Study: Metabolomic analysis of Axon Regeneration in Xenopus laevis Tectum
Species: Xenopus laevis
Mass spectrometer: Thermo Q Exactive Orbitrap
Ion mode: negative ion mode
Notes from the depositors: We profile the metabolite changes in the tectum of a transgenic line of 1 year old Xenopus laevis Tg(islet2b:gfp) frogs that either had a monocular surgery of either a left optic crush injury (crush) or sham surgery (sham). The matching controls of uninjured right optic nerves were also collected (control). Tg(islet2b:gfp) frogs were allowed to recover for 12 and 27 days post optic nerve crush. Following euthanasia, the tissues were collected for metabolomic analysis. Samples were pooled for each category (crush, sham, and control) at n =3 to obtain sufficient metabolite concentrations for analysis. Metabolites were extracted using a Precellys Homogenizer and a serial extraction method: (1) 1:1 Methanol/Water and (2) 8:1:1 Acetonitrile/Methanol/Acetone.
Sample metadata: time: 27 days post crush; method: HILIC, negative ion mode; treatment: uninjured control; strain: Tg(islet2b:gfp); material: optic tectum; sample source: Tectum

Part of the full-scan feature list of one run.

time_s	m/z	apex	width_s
123	102.9557	1.3e4	12
123	92.9269	3.7e3	12
124	123.9010	4.5e4	4
124	158.8459	3.6e4	6
124	172.8672	2.8e4	6
124	105.9593	2.1e4	25
124	189.9310	1.9e4	4
124	138.0046	1.7e4	8
124	173.0843	1.3e4	4
124	258.9161	1.2e4	9
124	258.9848	1.1e4	18
124	192.9284	1.1e4	4
124	182.8100	8.7e3	13
124	204.7912	6.7e3	10
124	208.7862	5.9e3	4
124	271.7438	4.3e3	20
124	173.8283	3.8e3	43
124	265.8512	3.2e3	7
124	162.8653	3.0e3	16
125	214.1346	2.4e4	12
125	144.9909	2.1e4	12
125	160.8682	4.3e3	9
126	135.9700	1.4e4	7
126	158.8700	1.3e4	53
126	224.8034	1.1e4	7
126	196.8522	3.1e3	24
126	197.8009	2.9e3	37
128	123.9010	4.5e4	5
128	177.8648	2.0e4	13
128	172.0833	7.3e3	15
128	156.0557	4.5e3	12
129	82.9529	2.1e4	14
132	68.9944	3.8e4	4
132	144.9909	2.6e4	6
132	171.8313	8.9e3	72
132	162.8653	3.2e3	18
133	92.0058	5.3e4	8
133	107.9927	3.5e4	7
133	177.8648	2.5e4	18
133	91.0040	1.4e4	5
133	258.9849	1.1e4	20
133	98.9056	8.7e3	55
134	186.1031	5.7e4	5
134	180.8990	5.6e4	4
134	421.2271	5.5e4	6
134	164.0041	5.4e4	23
134	305.9635	5.4e4	9
134	170.8701	5.3e4	4
134	158.8459	5.1e4	4
134	180.9725	5.1e4	4
134	198.8079	4.4e4	9
134	142.8957	4.0e4	18
134	381.1604	4.0e4	9
134	236.0869	4.0e4	9
134	255.8222	3.5e4	4
134	191.8546	3.5e4	4
134	257.8193	3.4e4	4
134	214.8796	3.4e4	4
134	241.7578	3.3e4	9
134	172.8672	3.2e4	4
134	186.0014	3.1e4	4
134	191.0000	3.1e4	10
134	196.8109	3.1e4	19
134	248.9606	2.9e4	4
134	189.9310	2.9e4	3
134	129.9748	2.7e4	4
134	146.9377	2.6e4	4
134	243.7552	2.5e4	23
134	209.8334	2.5e4	8
134	180.8129	2.3e4	4
134	138.0046	2.3e4	15
134	267.7483	2.2e4	23
134	180.8116	2.1e4	5
134	239.7603	2.1e4	24
134	309.9586	1.9e4	9
134	185.8651	1.8e4	4
134	172.0910	1.8e4	23
134	182.8961	1.7e4	4
134	172.0833	1.5e4	7
134	231.9315	1.5e4	4
134	316.9481	1.3e4	4
134	146.9651	1.2e4	4
134	265.7503	1.2e4	20
134	179.9022	1.2e4	4
134	102.9556	1.2e4	5
134	269.7462	1.2e4	24
134	159.8779	1.1e4	4
134	259.8164	1.1e4	4
134	216.8768	1.1e4	8
134	277.1308	1.1e4	9
134	258.9161	1.1e4	4
134	126.8800	1.0e4	4
134	196.9466	9.5e3	4
134	172.0907	9.5e3	26
134	264.9347	9.4e3	4
134	230.7662	9.4e3	4
134	384.9358	9.0e3	4
134	310.7335	9.0e3	32
134	141.8671	8.9e3	4
134	248.8870	8.8e3	5
134	197.8025	8.7e3	5
134	152.9246	8.5e3	8
134	325.1846	8.5e3	5
134	332.9223	8.4e3	4
134	204.7911	8.1e3	4
134	161.8750	8.0e3	4
134	197.8893	7.9e3	5
134	190.0036	7.8e3	54
134	263.1152	7.8e3	10
134	245.7524	7.3e3	10
134	119.9459	7.3e3	5
134	188.9326	7.3e3	9
134	171.8703	7.2e3	7
134	206.7889	6.9e3	4
134	100.9038	6.9e3	36
134	252.0143	6.8e3	12
134	288.0880	6.8e3	4
134	254.0122	6.7e3	7
134	195.8161	6.5e3	8
134	238.8582	6.4e3	8
134	245.9473	6.4e3	4
134	326.8303	6.3e3	8
134	222.8111	6.3e3	13
134	169.8733	6.3e3	4
134	195.8054	6.3e3	9
134	234.7613	6.1e3	10
134	201.1223	6.0e3	5
134	143.8642	5.9e3	10
134	215.8682	5.9e3	10
134	336.8590	5.4e3	5
134	368.0842	5.4e3	12
134	181.8993	5.4e3	4
134	118.9297	5.3e3	3
134	286.0894	5.2e3	9
134	257.9191	5.0e3	5
134	217.8653	4.7e3	10
134	309.0666	4.4e3	10
134	329.1316	4.4e3	20
134	211.8305	4.1e3	8
134	179.8399	4.0e3	7
134	238.9316	3.9e3	8
134	197.9628	3.5e3	3
134	316.8014	3.5e3	6
134	335.8621	3.3e3	8
134	131.0350	3.3e3	3
134	110.9327	3.2e3	10
134	201.8212	3.1e3	22
134	459.1767	3.0e3	10
134	306.7726	2.9e3	13
134	124.9233	2.9e3	6
134	315.1159	2.8e3	19
134	159.8592	2.7e3	17
134	126.9213	2.7e3	10
134	197.9226	2.6e3	31
135	312.7315	1.4e4	38
135	128.8771	5.5e3	8
135	248.8026	5.5e3	12
135	174.8642	5.1e3	8
135	145.9408	4.3e3	12
135	113.0015	2.9e3	24
135	87.7215	2.8e3	13
135	115.0026	2.6e3	13
136	148.9517	1.2e4	14
136	154.9228	3.4e3	9
137	189.8920	2.8e3	9
137	237.7954	2.6e3	28
138	168.9886	2.9e4	77
138	186.0014	2.8e4	6
138	167.8359	2.6e4	97
138	200.8050	2.4e4	12
138	84.9499	2.2e4	13
138	298.9432	1.8e4	66
138	246.8051	1.7e4	45
138	197.8023	1.0e4	4
138	229.7908	7.7e3	42
138	181.8602	7.1e3	19
138	118.0135	7.0e3	10
138	108.9345	6.1e3	12
138	199.8091	5.9e3	10
138	195.8154	5.7e3	10
138	161.8491	5.7e3	9
138	179.8632	5.6e3	63
138	197.8136	5.5e3	8
138	180.8778	5.1e3	10
138	439.6845	4.8e3	15
138	141.8942	3.7e3	26
138	121.9120	3.5e3	23
138	279.0559	3.3e3	12
138	214.8326	3.2e3	10
138	87.7224	2.8e3	13
138	348.0104	2.7e3	16
138	131.0352	2.7e3	6
138	239.7933	2.6e3	12
138	409.1916	2.6e3	4
139	68.9944	4.5e4	19
139	186.1031	4.2e4	6
139	172.0836	1.1e4	8
139	288.0878	5.1e3	7
140	171.8299	6.0e3	21
140	163.9849	4.2e3	20
140	212.8344	2.8e3	31
140	423.2074	2.8e3	24
141	316.7268	3.6e3	42
142	84.9894	1.4e4	14
144	107.9927	4.4e4	17
144	132.8633	5.4e3	5
145	172.0841	1.2e4	10
146	180.9725	3.2e4	4
146	142.8957	3.1e4	8
146	164.0040	2.5e4	9
146	189.9311	1.5e4	5
146	214.8797	1.3e4	5
146	191.8546	1.3e4	5
146	196.9466	9.0e3	6
146	118.0135	9.0e3	16
146	104.9527	8.3e3	9
146	136.9089	6.1e3	4
146	288.0878	4.3e3	5
146	174.8642	4.0e3	5
146	187.8623	3.7e3	12
146	145.9488	3.1e3	13
146	326.8303	3.0e3	10
146	789.5006	2.8e3	8
146	131.0352	2.7e3	8
150	138.8592	6.2e4	5
150	82.9706	6.1e4	32
150	198.8079	3.1e4	9
150	306.9668	4.4e3	13
150	131.0350	3.3e3	8
150	87.7229	2.8e3	19
151	190.9279	6.1e4	8
151	186.1031	4.8e4	8
151	200.1189	3.7e4	16
151	224.8034	1.1e4	4
151	288.0878	4.8e3	5
151	180.8779	4.7e3	17
151	145.9408	4.5e3	5
151	286.0893	4.0e3	18
151	159.8444	3.0e3	13
153	156.0558	9.9e3	9
154	139.0010	5.0e4	6
154	84.9499	3.9e4	14
154	164.0040	2.5e4	9
154	186.0014	1.9e4	5
154	459.1768	2.6e3	18
155	138.8592	5.3e4	4
155	258.0467	5.0e4	8
155	144.9909	3.0e4	24
155	137.0082	1.5e4	8
155	155.9697	5.8e3	13
155	200.8713	3.2e3	19
159	131.0352	3.0e3	7
160	138.8592	4.8e4	5
160	173.0844	3.5e4	15
160	259.0012	6.7e3	52
160	180.8778	4.0e3	6
161	139.0010	5.4e4	10
161	314.7291	7.1e3	4
162	198.8079	4.7e4	6
163	180.8990	5.1e4	6
163	82.9706	4.3e4	5
163	158.8459	4.0e4	5
163	196.8109	3.9e4	15
163	255.8223	3.0e4	4
163	172.8672	2.9e4	6
163	257.8194	2.8e4	6
163	164.0041	2.6e4	5
163	194.9881	2.5e4	40
163	189.9311	2.3e4	6
163	146.9378	2.3e4	5
163	172.0834	2.2e4	7
163	224.8034	2.0e4	7
163	214.8797	1.9e4	4
163	166.8325	1.8e4	6
163	316.9482	1.6e4	4
163	182.8962	1.5e4	6
163	134.8671	1.5e4	7
163	156.0559	1.4e4	5
163	197.8128	1.2e4	7
163	172.0923	1.2e4	6
163	248.8871	8.0e3	5
163	172.1097	7.8e3	5
163	135.0038	7.6e3	6
163	216.8768	6.8e3	7
163	126.8800	6.8e3	6
163	384.9359	5.8e3	23
163	112.9962	5.8e3	5
163	236.0806	5.4e3	7
163	308.1717	4.0e3	8
163	197.8357	3.5e3	13
163	112.9717	3.4e3	10
163	172.0986	3.4e3	8
163	182.8100	3.4e3	7
163	223.7933	3.1e3	9
163	148.9056	2.9e3	12
163	112.9728	2.7e3	18
164	84.9499	3.5e4	9
164	172.0904	1.4e4	9
164	245.9888	4.4e3	43
167	198.8079	5.7e4	4
167	172.0834	3.0e4	17
167	129.9748	2.1e4	8
167	112.9868	1.5e4	7
167	197.8128	1.5e4	7
167	105.0182	1.3e4	4
167	316.9482	1.2e4	6
167	197.8144	6.5e3	6
167	286.0720	5.9e3	13
167	162.8346	5.6e3	20
167	252.0143	4.5e3	10
167	179.8402	4.0e3	12
167	409.1919	2.9e3	8
167	429.1449	2.7e3	10
168	194.9881	3.0e4	14
168	258.9849	1.2e4	42
168	159.9935	8.0e3	44
168	180.9887	7.8e3	49
168	91.8758	2.9e3	7
169	257.8194	3.6e4	10
169	186.0014	2.9e4	6
169	166.8325	2.4e4	6
169	185.8652	1.2e4	9
169	146.9651	1.1e4	10
169	126.8800	8.6e3	6
169	159.8780	8.3e3	5
169	163.8463	8.3e3	6
169	118.9297	7.4e3	17
169	172.0639	6.0e3	14
169	220.0998	5.4e3	17
169	332.9225	4.7e3	5
169	191.9306	4.2e3	8
169	167.9311	3.9e3	7
170	139.0010	5.9e4	4
170	68.9944	4.8e4	22
170	180.8991	4.1e4	10
170	158.8459	3.8e4	12
170	170.8702	3.7e4	10
170	135.9700	3.5e4	12
170	255.8223	3.2e4	9
170	142.8957	2.8e4	8
170	105.9593	2.2e4	6
170	232.1091	1.8e4	12
170	156.0559	1.6e4	9
170	182.8962	1.3e4	12
170	231.0709	7.1e3	10
170	131.0351	4.7e3	10
170	88.0028	4.2e3	19
170	309.0669	4.0e3	7
170	335.9985	3.6e3	23
171	196.8109	5.3e4	12
171	107.9927	5.2e4	8
171	300.0970	3.2e4	12
171	218.8169	3.2e4	19
171	439.6846	2.4e4	12
171	441.6817	2.2e4	12
171	383.1575	2.2e4	12
171	197.8025	2.1e4	7
171	259.0501	1.9e4	12
171	155.9697	1.7e4	15
171	443.6787	1.4e4	10
171	221.8522	1.4e4	12
171	321.1030	1.3e4	10
171	284.0811	1.3e4	12
171	118.0135	1.2e4	7
171	259.8165	1.2e4	9
171	199.7997	1.1e4	13
171	249.0995	1.1e4	10
171	318.0874	9.2e3	12
171	263.1152	8.9e3	12
171	245.9474	8.8e3	10
171	134.8608	7.5e3	4
171	180.8780	6.9e3	15
171	445.6759	6.7e3	12
171	131.9893	6.0e3	10
171	362.9700	5.9e3	23
171	87.7211	4.4e3	9
171	411.6533	4.4e3	17
171	117.0196	4.3e3	20
171	87.7181	4.2e3	13
171	297.1533	4.2e3	8
171	145.9409	4.2e3	14
171	183.9197	3.5e3	17
171	238.9317	3.5e3	9
174	107.9927	5.0e4	3
174	248.9605	2.8e4	4
174	219.8551	1.8e4	5
174	224.8033	1.6e4	6
174	270.0654	1.4e4	12
174	264.9348	1.3e4	13
174	311.1690	1.2e4	10
174	196.9465	1.2e4	12
174	382.1637	1.2e4	12
174	437.6876	1.2e4	12
174	594.3227	1.1e4	19
174	325.1845	1.1e4	12
174	130.9556	8.9e3	5
174	265.1482	8.4e3	10
174	199.8095	8.2e3	18
174	413.6502	6.8e3	14
174	438.2435	4.8e3	10
